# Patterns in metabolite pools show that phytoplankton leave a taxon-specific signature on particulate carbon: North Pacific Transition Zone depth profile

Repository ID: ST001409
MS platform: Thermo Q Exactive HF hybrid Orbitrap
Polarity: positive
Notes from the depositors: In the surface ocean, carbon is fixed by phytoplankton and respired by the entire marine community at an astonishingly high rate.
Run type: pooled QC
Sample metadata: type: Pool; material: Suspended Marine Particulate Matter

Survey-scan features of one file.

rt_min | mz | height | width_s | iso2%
8.51 | 508.792 | 2.9e5 | 21 | -
8.53 | 116.985 | 5.4e5 | 27 | -
8.53 | 310.890 | 4.5e5 | 25 | -
8.53 | 607.742 | 3.5e5 | 24 | -
8.54 | 603.746 | 3.4e5 | 24 | -
8.56 | 121.032 | 4.4e7 | 14 | 4
8.56 | 236.149 | 3.9e6 | 18 | -
8.56 | 141.051 | 3.9e5 | 14 | -
8.56 | 122.032 | 3.5e5 | 14 | -
8.60 | 225.982 | 1.0e6 | 48 | -
8.60 | 147.047 | 3.8e5 | 14 | -
8.60 | 173.092 | 3.3e5 | 15 | -
8.62 | 160.097 | 6.7e6 | 15 | -
8.62 | 165.058 | 2.3e6 | 14 | -
8.62 | 227.980 | 1.1e6 | 48 | 14
8.63 | 101.071 | 4.9e5 | 100 | -
8.66 | 180.102 | 5.4e6 | 15 | -
8.66 | 110.072 | 3.5e5 | 24 | -
8.69 | 126.137 | 5.4e5 | 9 | -
8.71 | 143.082 | 1.6e7 | 15 | -
8.71 | 166.086 | 2.3e6 | 15 | -
8.71 | 171.076 | 2.9e5 | 17 | -
8.72 | 97.076 | 5.1e5 | 25 | -
8.75 | 130.086 | 3.4e5 | 15 | -
8.83 | 171.113 | 4.9e6 | 148 | -
8.84 | 237.911 | 3.1e5 | 11 | -
8.86 | 144.982 | 7.4e6 | 17 | 45
8.86 | 233.915 | 1.4e6 | 11 | 93
8.88 | 194.085 | 8.2e5 | 51 | -
8.88 | 141.051 | 6.6e5 | 25 | -
8.89 | 353.936 | 2.0e6 | 13 | 45
8.89 | 172.116 | 4.3e5 | 149 | -
8.89 | 154.134 | 4.2e5 | 13 | 9
8.89 | 282.279 | 3.0e5 | 119 | -
8.91 | 198.124 | 2.0e6 | 13 | -
8.92 | 123.041 | 4.5e6 | 54 | 14
8.92 | 312.041 | 1.0e6 | 23 | -
8.92 | 139.018 | 5.8e5 | 47 | -
8.92 | 124.041 | 5.5e5 | 42 | -
8.92 | 151.035 | 3.5e5 | 39 | -
8.94 | 165.067 | 6.6e5 | 49 | 8
8.94 | 275.091 | 3.3e5 | 50 | 23
8.97 | 141.031 | 9.1e5 | 11 | -
8.98 | 234.077 | 5.0e5 | 34 | -
8.98 | 299.160 | 4.7e5 | 24 | -
8.98 | 423.183 | 2.8e5 | 24 | -
9.00 | 155.081 | 5.4e7 | 15 | -
9.00 | 164.067 | 6.2e6 | 52 | 15
9.00 | 109.076 | 5.9e5 | 20 | -
9.00 | 156.079 | 3.7e5 | 14 | -
9.01 | 116.071 | 1.7e7 | 15 | 1
9.01 | 273.148 | 5.8e5 | 20 | 6
9.01 | 366.051 | 4.9e5 | 11 | -
9.01 | 214.099 | 3.8e5 | 90 | -
9.01 | 178.107 | 3.4e5 | 18 | -
9.03 | 70.066 | 1.5e6 | 15 | -
9.03 | 84.064 | 3.8e5 | 4 | -
9.03 | 144.102 | 3.4e5 | 44 | -
9.07 | 141.051 | 5.3e5 | 24 | -
9.09 | 123.115 | 5.9e6 | 15 | -
9.09 | 122.108 | 1.4e6 | 15 | -
9.09 | 77.110 | 4.0e5 | 15 | -
9.09 | 110.072 | 3.3e5 | 98 | -
9.10 | 268.014 | 7.3e5 | 118 | -
9.10 | 292.014 | 4.1e5 | 120 | -
9.10 | 121.102 | 3.1e5 | 15 | -
9.16 | 158.118 | 4.7e5 | 18 | -
9.18 | 138.055 | 3.4e5 | 37 | -
9.24 | 143.082 | 2.6e6 | 17 | -
9.37 | 139.050 | 4.9e5 | 12 | -
9.41 | 152.071 | 1.9e6 | 18 | -
9.41 | 194.118 | 5.8e5 | 195 | -
9.41 | 246.097 | 4.9e5 | 21 | -
9.41 | 97.076 | 3.0e5 | 103 | -
9.42 | 160.133 | 3.0e5 | 11 | -
9.44 | 129.102 | 3.8e5 | 75 | -
9.50 | 134.106 | 3.1e5 | 24 | -
9.51 | 133.105 | 5.3e6 | 25 | -
9.56 | 84.081 | 6.5e5 | 9 | -
9.60 | 161.063 | 4.3e5 | 15 | -
9.62 | 114.559 | 3.9e5 | 86 | -
9.68 | 166.086 | 2.2e6 | 20 | -
9.72 | 84.081 | 6.7e5 | 13 | -
9.74 | 182.081 | 7.4e5 | 20 | -
9.75 | 137.051 | 6.5e5 | 13 | -
9.77 | 132.102 | 8.5e7 | 24 | -
9.84 | 95.061 | 8.3e5 | 16 | -
9.84 | 160.097 | 6.2e5 | 26 | -
9.86 | 146.118 | 1.1e7 | 9 | -
9.86 | 102.128 | 4.1e6 | 55 | -
9.92 | 182.059 | 3.1e5 | 11 | -
9.93 | 116.144 | 1.3e6 | 49 | -
9.93 | 84.064 | 4.4e5 | 112 | -
9.98 | 90.092 | 6.0e5 | 5 | -
9.98 | 190.144 | 4.5e5 | 9 | -
10.01 | 84.081 | 6.7e5 | 63 | -
10.04 | 162.112 | 9.9e6 | 15 | -
10.06 | 135.047 | 2.3e8 | 11 | 5
10.06 | 179.074 | 1.8e6 | 10 | 5
10.06 | 136.047 | 1.7e6 | 11 | -
